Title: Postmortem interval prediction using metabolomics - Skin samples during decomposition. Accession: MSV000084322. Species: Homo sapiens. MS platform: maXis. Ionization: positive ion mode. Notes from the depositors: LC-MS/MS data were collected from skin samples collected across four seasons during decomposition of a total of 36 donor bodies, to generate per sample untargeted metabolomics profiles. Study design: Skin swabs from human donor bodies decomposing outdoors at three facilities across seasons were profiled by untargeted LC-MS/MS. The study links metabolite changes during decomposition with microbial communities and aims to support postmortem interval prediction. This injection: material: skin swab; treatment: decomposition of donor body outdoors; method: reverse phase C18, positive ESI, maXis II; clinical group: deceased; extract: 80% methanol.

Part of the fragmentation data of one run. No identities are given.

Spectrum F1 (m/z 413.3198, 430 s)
(413.322,1.00)
(411.350,0.10)
(411.149,0.02)
(398.336,0.03)
(397.299,0.02)
(395.323,0.02)
(369.831,0.02)
(331.204,0.02)
(295.218,0.02)
(285.221,0.03)
(255.223,0.02)
(201.146,0.02)
(185.137,0.03)
(165.127,0.02)
(163.081,0.03)
(132.103,0.02)
(131.072,0.02)
(121.099,0.02)
(107.092,0.02)
(99.078,0.02)
(97.086,0.02)
(84.045,0.02)

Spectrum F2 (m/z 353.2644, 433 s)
(353.261,1.00)
(351.383,0.11)
(351.290,0.04)
(351.212,0.04)
(338.341,0.04)
(337.328,0.07)
(337.263,0.05)
(336.319,0.25)
(336.117,0.04)
(335.880,0.04)
(331.139,0.04)
(296.275,0.04)
(265.203,0.06)
(221.229,0.05)
(221.176,0.04)
(214.177,0.04)
(212.198,0.05)
(179.128,0.04)
(170.128,0.06)
(141.122,0.04)
(139.150,0.05)
(109.086,0.04)

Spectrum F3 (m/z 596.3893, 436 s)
(596.394,0.11)
(594.403,0.27)
(593.410,0.54)
(579.502,0.07)
(576.441,0.10)
(575.515,0.08)
(498.349,0.07)
(401.156,0.08)
(315.123,0.15)
(304.260,0.11)
(304.225,0.10)
(282.275,0.32)
(231.180,0.07)
(159.101,0.09)
(155.120,0.08)
(150.064,0.14)
(149.057,1.00)
(128.067,0.07)
(125.128,0.07)
(122.101,0.08)
(98.028,0.07)
(95.087,0.16)

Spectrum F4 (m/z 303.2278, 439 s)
(301.080,0.32)
(281.035,0.27)
(268.195,0.29)
(251.227,0.30)
(247.160,0.29)
(238.124,0.45)
(205.159,0.28)
(186.145,0.51)
(173.082,0.37)
(164.144,0.28)
(162.134,0.32)
(158.064,0.35)
(145.079,1.00)
(141.166,0.39)
(135.115,0.49)
(123.117,0.37)
(115.059,0.37)
(107.068,0.25)
(89.025,0.49)

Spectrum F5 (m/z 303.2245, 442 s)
(303.224,1.00)
(285.219,0.05)
(229.231,0.04)
(191.096,0.04)
(184.106,0.05)
(167.107,0.04)
(164.098,0.05)
(145.084,0.22)
(145.044,0.05)
(137.136,0.07)
(125.054,0.09)
(122.097,0.09)
(103.058,0.02)

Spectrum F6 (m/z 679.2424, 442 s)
(677.517,0.05)
(677.431,0.10)
(677.242,0.08)
(677.193,0.03)
(676.474,0.03)
(676.397,0.05)
(663.462,0.03)
(457.122,0.04)
(367.122,0.03)
(366.139,0.19)
(365.134,1.00)
(365.048,0.03)
(338.097,0.06)
(337.101,0.46)
(325.192,0.07)
(320.226,0.03)
(319.206,0.03)
(297.196,0.03)
(255.136,0.03)
(225.077,0.03)
(210.111,0.03)
(208.107,0.03)

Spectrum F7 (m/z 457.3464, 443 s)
(457.343,1.00)
(455.375,0.11)
(455.339,0.25)
(455.278,0.06)
(441.379,0.06)
(437.305,0.07)
(383.202,0.08)
(339.295,0.07)
(338.300,0.06)
(301.203,0.06)
(287.176,0.07)
(265.276,0.07)
(231.172,0.07)
(228.200,0.08)
(215.141,0.09)
(197.139,0.06)
(197.009,0.11)
(161.129,0.05)
(99.074,0.06)
(97.106,0.07)
(95.087,0.07)
(95.056,0.06)

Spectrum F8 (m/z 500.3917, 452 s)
(497.344,0.17)
(482.382,1.00)
(482.312,0.22)
(445.343,0.16)
(317.194,0.16)
(313.261,0.59)
(313.195,0.15)
(279.190,0.17)
(271.117,0.21)
(262.102,0.16)
(245.147,0.27)
(244.141,0.38)
(242.035,0.16)
(231.162,0.16)
(227.130,0.28)
(218.152,0.22)
(202.121,0.15)
(198.090,0.20)
(171.107,0.19)
(171.077,0.18)
(170.117,0.95)
(95.056,0.16)

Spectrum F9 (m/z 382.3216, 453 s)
(380.321,0.34)
(380.286,0.25)
(366.183,0.21)
(363.311,0.19)
(338.201,0.23)
(336.315,0.23)
(335.339,0.19)
(324.320,0.20)
(319.267,0.20)
(302.244,0.20)
(260.197,0.19)
(251.237,0.20)
(247.185,0.26)
(232.161,0.40)
(177.156,0.21)
(123.120,0.25)
(122.096,1.00)
(118.088,0.88)
(106.073,0.27)
(105.067,0.68)
(105.049,0.23)
(99.086,0.21)

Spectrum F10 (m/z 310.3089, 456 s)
(310.308,1.00)
(308.283,0.15)
(308.238,0.03)
(308.204,0.03)
(271.204,0.03)
(266.251,0.04)
(259.134,0.03)
(255.248,0.02)
(254.240,0.05)
(240.238,0.03)
(227.220,0.02)
(199.193,0.04)
(193.122,0.02)
(185.164,0.02)
(184.162,0.06)
(180.179,0.03)
(170.154,0.03)
(168.138,0.03)
(157.120,0.03)
(151.108,0.02)
(121.094,0.04)
(99.043,0.02)

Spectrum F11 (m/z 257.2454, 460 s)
(257.244,1.00)
(237.216,0.04)
(219.208,0.03)
(201.181,0.04)
(195.164,0.04)
(177.164,0.05)
(157.109,0.02)
(145.123,0.03)
(139.085,0.03)
(129.096,0.04)
(117.089,0.05)
(116.105,0.01)
(111.076,0.04)
(103.079,0.04)
(102.092,0.04)
(97.100,0.06)
(97.060,0.04)
(95.084,0.04)
(86.094,0.04)

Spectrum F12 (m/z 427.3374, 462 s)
(427.337,1.00)
(425.343,0.14)
(425.294,0.05)
(407.380,0.04)
(407.318,0.04)
(390.346,0.04)
(339.309,0.04)
(322.282,0.04)
(309.264,0.05)
(298.203,0.04)
(272.152,0.04)
(266.210,0.04)
(239.235,0.04)
(235.183,0.05)
(233.143,0.04)
(214.141,0.04)
(205.153,0.04)
(189.160,0.04)
(171.092,0.08)
(150.088,0.03)
(123.120,0.05)
(97.075,0.04)

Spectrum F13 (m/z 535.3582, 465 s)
(535.362,1.00)
(533.357,0.28)
(533.333,0.28)
(533.221,0.09)
(532.363,0.10)
(411.335,0.07)
(411.250,0.06)
(370.300,0.07)
(364.243,0.07)
(305.163,0.06)
(280.119,0.07)
(272.165,0.09)
(254.193,0.08)
(221.135,0.09)
(197.074,0.07)
(192.107,0.07)
(189.144,0.06)
(162.093,0.06)
(145.110,0.07)
(123.110,0.07)
(121.093,0.07)
(97.072,0.09)

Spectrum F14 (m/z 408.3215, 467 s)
(408.320,0.82)
(406.331,0.32)
(406.297,0.13)
(371.302,0.13)
(324.299,0.16)
(324.236,0.12)
(287.238,0.20)
(287.215,0.22)
(280.194,0.13)
(246.177,0.15)
(245.191,0.18)
(206.144,0.16)
(204.170,0.12)
(203.174,0.28)
(203.139,0.14)
(195.170,0.16)
(147.121,0.12)
(142.067,0.14)
(122.096,0.49)
(118.083,0.14)
(105.071,1.00)
(93.068,0.14)

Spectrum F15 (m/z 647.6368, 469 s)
(645.464,0.23)
(645.414,0.44)
(645.314,0.14)
(644.485,0.14)
(613.376,0.12)
(352.258,0.11)
(351.251,0.11)
(349.335,0.12)
(338.185,0.11)
(337.096,0.67)
(325.339,0.16)
(325.209,0.21)
(324.325,1.00)
(295.070,0.14)
(288.192,0.11)
(261.106,0.31)
(249.140,0.12)
(231.207,0.11)
(213.107,0.21)
(207.060,0.11)
(203.115,0.11)
(136.112,0.12)

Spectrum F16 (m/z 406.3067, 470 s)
(406.305,1.00)
(404.336,0.02)
(404.265,0.04)
(404.214,0.03)
(392.363,0.02)
(386.296,0.03)
(372.361,0.03)
(233.078,0.02)
(231.165,0.03)
(203.185,0.03)
(191.168,0.02)
(184.072,0.03)
(181.046,0.02)
(164.070,0.02)
(163.143,0.02)
(151.088,0.03)
(137.100,0.02)
(121.100,0.04)
(109.104,0.02)
(105.074,0.02)
(100.032,0.02)
(99.081,0.03)

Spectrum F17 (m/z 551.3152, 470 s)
(551.320,1.00)
(549.379,0.35)
(549.317,0.10)
(548.402,0.03)
(535.425,0.03)
(533.454,0.02)
(531.424,0.03)
(495.245,0.03)
(477.235,0.08)
(452.262,0.03)
(451.279,0.03)
(450.252,0.03)
(449.259,0.08)
(449.210,0.03)
(422.180,0.04)
(395.204,0.03)
(283.264,0.04)
(272.156,0.04)
(265.257,0.04)
(229.148,0.04)
(220.116,0.02)
(113.097,0.03)

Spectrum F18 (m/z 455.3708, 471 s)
(455.370,1.00)
(453.414,0.09)
(453.339,0.16)
(453.315,0.15)
(439.365,0.12)
(437.332,0.15)
(433.086,0.10)
(423.373,0.15)
(395.255,0.09)
(337.294,0.09)
(311.196,0.14)
(280.262,0.13)
(255.175,0.09)
(250.216,0.09)
(227.143,0.10)
(201.098,0.09)
(173.115,0.12)
(144.105,0.12)
(130.900,0.10)
(125.104,0.12)
(109.087,0.10)
(105.072,0.14)

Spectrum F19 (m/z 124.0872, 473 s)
(124.087,1.00)
(124.060,0.13)
(123.098,0.07)

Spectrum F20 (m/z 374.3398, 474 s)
(374.335,0.47)
(372.321,1.00)
(332.923,0.05)
(297.258,0.08)
(295.287,0.04)
(292.258,0.05)
(269.232,0.07)
(262.212,0.06)
(236.158,0.04)
(223.141,0.04)
(206.194,0.04)
(200.156,0.05)
(193.042,0.05)
(185.135,0.04)
(177.050,0.04)
(170.158,0.06)
(163.147,0.05)
(159.116,0.04)
(149.063,0.04)
(135.118,0.08)
(113.072,0.05)
(107.078,0.05)

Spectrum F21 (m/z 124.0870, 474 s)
(124.085,1.00)
(124.058,0.11)
(123.086,0.09)
(123.077,0.07)

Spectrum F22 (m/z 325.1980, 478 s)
(325.198,1.00)
(323.693,0.02)
(323.314,0.10)
(323.270,0.04)
(309.233,0.03)
(285.263,0.02)
(283.260,0.04)
(269.124,0.02)
(247.250,0.03)
(245.227,0.05)
(238.195,0.02)
(227.198,0.03)
(213.180,0.04)
(209.202,0.04)
(199.168,0.02)
(198.183,0.05)
(196.126,0.03)
(177.157,0.01)
(173.130,0.03)

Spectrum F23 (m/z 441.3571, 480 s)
(441.360,1.00)
(439.419,0.06)
(439.362,0.12)
(425.347,0.09)
(383.332,0.11)
(382.297,0.05)
(372.315,0.05)
(286.138,0.05)
(285.224,0.05)
(282.267,0.05)
(263.229,0.05)
(247.172,0.05)
(224.185,0.06)
(203.149,0.07)
(202.124,0.06)
(198.154,0.05)
(195.142,0.05)
(191.177,0.07)
(168.098,0.06)
(155.189,0.05)
(133.083,0.05)
(123.120,0.06)

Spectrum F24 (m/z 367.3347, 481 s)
(367.331,0.86)
(365.277,0.04)
(365.140,1.00)
(288.274,0.05)
(261.239,0.05)
(259.247,0.09)
(255.201,0.05)
(241.189,0.05)
(215.162,0.05)
(213.161,0.05)
(199.152,0.11)
(177.162,0.05)
(171.104,0.04)
(165.114,0.05)
(161.135,0.07)
(159.124,0.06)
(158.102,0.04)
(145.096,0.09)
(105.069,0.06)
(97.103,0.04)
(86.047,0.05)
(81.067,0.08)

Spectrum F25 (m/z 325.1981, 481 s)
(325.194,1.00)
(323.147,0.03)
(310.177,0.04)
(269.146,0.03)
(268.261,0.03)
(266.228,0.04)
(255.212,0.04)
(252.075,0.04)
(248.250,0.04)
(228.238,0.04)
(214.181,0.04)
(199.122,0.04)
(195.159,0.02)
(164.060,0.02)
(161.123,0.04)
(158.966,0.03)

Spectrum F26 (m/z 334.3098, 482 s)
(332.301,1.00)
(332.267,0.61)
(319.208,0.43)
(235.087,0.85)
(205.132,0.71)
(151.098,0.38)
(147.124,0.42)
(139.101,0.39)
(124.087,0.64)
(105.036,0.54)
(98.059,0.16)
(90.059,0.53)

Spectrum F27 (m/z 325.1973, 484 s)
(325.200,1.00)
(323.268,0.05)
(311.910,0.04)
(283.263,0.05)
(271.208,0.05)
(269.136,0.05)
(268.260,0.09)
(266.251,0.06)
(265.244,0.04)
(256.256,0.04)
(226.199,0.04)
(223.201,0.05)
(213.036,0.04)
(184.171,0.06)
(167.100,0.05)
(149.138,0.11)
(145.087,0.06)
(135.119,0.05)
(116.096,0.06)
(114.087,0.05)
(100.072,0.06)
(100.062,0.05)

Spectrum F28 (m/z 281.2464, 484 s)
(265.248,0.67)
(263.243,1.00)
(247.218,0.53)
(247.112,0.37)
(245.227,0.40)
(245.204,0.38)
(197.206,0.44)
(184.165,0.52)
(181.158,0.33)
(170.152,0.54)
(157.131,0.52)
(143.053,0.28)
(121.105,0.68)
(115.118,0.48)

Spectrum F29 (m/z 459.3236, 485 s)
(459.322,1.00)
(457.347,0.05)
(457.272,0.02)
(456.374,0.04)
(439.355,0.03)
(434.236,0.02)
(361.214,0.02)
(341.303,0.03)
(326.213,0.02)
(259.183,0.03)
(231.065,0.02)
(228.174,0.03)
(221.162,0.03)
(193.121,0.03)
(189.160,0.02)
(183.134,0.03)
(166.084,0.03)
(165.097,0.03)
(153.137,0.02)
(137.118,0.03)
(109.104,0.04)
(105.069,0.03)

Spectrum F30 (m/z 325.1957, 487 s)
(325.199,1.00)
(323.167,0.06)
(323.071,0.03)
(291.203,0.04)
(279.894,0.07)
(265.121,0.08)
(256.259,0.08)
(242.244,0.04)
(209.168,0.09)
(172.181,0.02)
(156.980,0.05)
(125.089,0.06)
(112.153,0.02)
(88.073,0.06)
